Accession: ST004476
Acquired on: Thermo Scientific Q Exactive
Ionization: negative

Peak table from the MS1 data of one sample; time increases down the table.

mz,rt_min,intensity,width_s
268.974,9.28,5.6e4,5
168.991,9.29,2.6e5,8
270.932,9.31,3.4e5,7
234.002,9.31,1.2e5,8
217.072,9.31,6.3e4,16
247.046,9.31,4.4e4,5
540.053,9.32,2.7e5,9
253.009,9.32,6.4e4,11
758.090,9.32,4.8e4,8
725.097,9.32,4.3e4,8
159.939,9.33,1.2e5,20
535.037,9.35,8.6e4,5
684.084,9.35,5.9e4,7
135.895,9.36,1.1e5,19
162.914,9.36,4.3e4,21
161.914,9.37,4.3e5,17
115.921,9.37,1.5e5,19
141.071,9.37,7.8e4,5
105.955,9.37,6.3e4,15
136.892,9.38,3.1e5,18
99.926,9.38,3.1e5,50
114.934,9.38,2.0e5,19
317.099,9.38,8.4e4,5
117.929,9.40,4.1e5,22
236.953,9.41,3.1e5,21
195.906,9.42,2.8e5,17
229.012,9.42,9.5e4,11
192.911,9.42,8.9e4,20
132.900,9.42,5.1e4,16
196.902,9.42,4.1e4,16
613.140,9.43,2.6e5,5
221.060,9.43,6.8e4,16
118.927,9.44,9.7e4,18
337.001,9.46,6.1e4,19
118.994,9.48,2.3e5,4
140.964,9.48,7.4e4,5
289.068,9.50,7.3e4,5
345.010,9.51,4.5e4,9
85.029,9.52,3.5e5,8
111.009,9.52,2.3e5,7
148.952,9.52,5.0e4,40
422.954,9.52,4.7e4,5
609.012,9.53,4.5e4,8
587.030,9.54,3.8e5,7
282.020,9.54,1.5e5,5
118.994,9.55,1.4e5,3
203.056,9.56,1.8e5,13
189.040,9.56,1.4e5,12
156.998,9.56,1.1e5,46
236.023,9.57,7.2e4,8
118.993,9.59,2.6e5,10
140.963,9.60,9.1e4,5
356.104,9.60,5.9e4,25
175.025,9.61,1.7e5,17
240.871,9.62,7.3e4,43
162.893,9.62,5.7e4,40
445.053,9.63,3.0e5,8
182.989,9.63,5.5e4,105
234.872,9.63,4.6e4,31
140.964,9.65,7.0e4,4
156.998,9.68,1.2e5,3
304.061,9.68,9.5e4,13
187.025,9.68,4.4e4,22
297.107,9.69,1.2e5,7
238.870,9.69,4.9e4,34
118.993,9.70,2.2e5,4
140.963,9.70,7.8e4,4
237.871,9.70,4.8e4,21
319.089,9.70,4.7e4,7
354.061,9.71,5.6e4,6
196.994,9.72,5.5e4,53
119.077,9.73,2.2e5,4
190.036,9.78,7.8e4,10
229.012,9.79,6.1e4,13
101.061,9.80,1.9e5,100
146.046,9.80,1.6e5,17
156.998,9.80,1.2e5,6
205.035,9.81,1.2e5,17
261.073,9.81,5.0e4,7
448.004,9.82,1.3e5,13
141.071,9.82,7.7e4,15
510.999,9.82,4.2e4,11
508.025,9.82,4.1e4,12
135.045,9.83,1.1e5,87
119.077,9.84,1.9e5,7
235.046,9.86,6.6e4,9
247.057,9.86,6.5e4,7
244.952,9.86,5.1e4,7
266.900,9.88,6.1e4,6
188.957,9.88,6.1e4,10
196.976,9.88,4.7e4,12
148.952,9.92,4.8e4,10
106.041,9.93,1.6e5,14
156.998,9.94,1.1e5,4
527.961,9.95,4.5e4,6
294.993,9.95,4.2e4,16
252.486,9.96,3.7e5,6
505.979,9.96,1.9e5,6
252.987,9.96,4.9e4,4
118.993,9.97,2.4e5,13
272.883,9.97,1.3e5,21
148.952,9.98,4.5e4,5
119.076,9.99,2.2e5,5
140.964,10.01,6.7e4,10
338.066,10.02,1.1e5,8
200.023,10.02,5.8e4,78
322.045,10.04,4.5e4,13
119.077,10.07,2.2e5,10
96.976,10.07,1.1e5,58
206.967,10.09,5.1e4,24
278.000,10.11,1.0e5,67
148.952,10.11,5.0e4,7
188.939,10.12,6.4e4,53
198.954,10.12,5.6e4,53
289.033,10.14,1.4e5,10
156.998,10.14,1.2e5,30
96.977,10.14,6.1e4,82
101.981,10.15,9.0e4,55
98.972,10.15,4.4e4,52
425.081,10.17,1.5e5,18
144.975,10.18,6.0e4,56
182.989,10.19,5.0e4,30
76.970,10.20,5.8e4,84
148.952,10.20,4.8e4,18
362.051,10.22,8.3e4,14
100.986,10.24,6.1e4,52
119.077,10.25,2.1e5,5
181.009,10.25,1.9e5,65
157.976,10.27,6.9e4,67
207.945,10.27,5.8e4,51
145.971,10.27,5.7e4,53
132.868,10.28,5.3e4,32
228.932,10.28,4.3e4,53
172.958,10.30,2.0e5,67
162.960,10.30,1.1e5,53
289.115,10.30,6.6e4,9
283.028,10.31,4.4e4,37
204.970,10.33,9.0e4,53
154.947,10.33,5.1e4,54
143.991,10.35,1.8e5,55
235.953,10.36,3.6e5,56
118.993,10.36,2.3e5,9
140.963,10.36,7.6e4,12
246.981,10.37,5.0e4,52
601.009,10.40,5.1e4,11
604.070,10.43,6.7e4,11
260.976,10.44,8.8e4,9
211.001,10.44,8.0e4,17
141.070,10.45,7.5e4,33
181.947,10.46,2.3e5,8
105.955,10.46,7.2e4,11
200.955,10.46,4.3e4,8
111.009,10.47,4.2e5,8
119.077,10.47,2.2e5,12
294.993,10.48,1.2e5,5
298.931,10.48,8.5e4,5
241.217,10.48,5.3e4,201
356.862,10.48,4.4e4,7
166.975,10.49,6.0e4,9
173.009,10.49,5.8e4,8
238.910,10.49,4.8e4,6
118.993,10.50,2.2e5,5
402.995,10.50,2.1e5,28
336.887,10.50,1.2e5,6
434.864,10.50,8.4e4,7
289.512,10.50,7.8e4,7
140.963,10.50,6.8e4,9
274.872,10.50,5.0e4,6
190.935,10.50,4.2e4,7
252.924,10.51,4.8e4,8
454.838,10.52,4.6e4,8
129.092,10.53,1.0e5,212
314.880,10.53,4.5e4,12
96.939,10.55,3.6e5,5
356.999,10.55,2.2e5,9
140.012,10.55,2.0e5,21
97.000,10.55,1.8e5,4
208.932,10.55,4.6e4,39
296.982,10.56,4.4e4,21
186.965,10.57,5.0e4,46
106.025,10.57,4.4e4,12
454.976,10.58,7.0e4,9
196.976,10.58,6.5e4,17
135.045,10.59,1.1e5,4
126.905,10.60,3.0e5,110
603.965,10.61,2.5e5,18
263.475,10.61,1.6e5,12
282.962,10.61,1.1e5,18
311.169,10.61,6.6e4,165
252.490,10.62,3.6e5,19
293.486,10.62,2.4e5,12
701.942,10.62,9.1e4,18
587.979,10.62,7.7e4,18
96.938,10.65,1.8e5,4
196.951,10.66,1.2e5,30
414.846,10.68,1.1e5,31
96.981,10.68,9.5e4,4
312.464,10.68,8.5e4,15
706.813,10.68,5.5e4,30
380.939,10.68,4.3e4,19
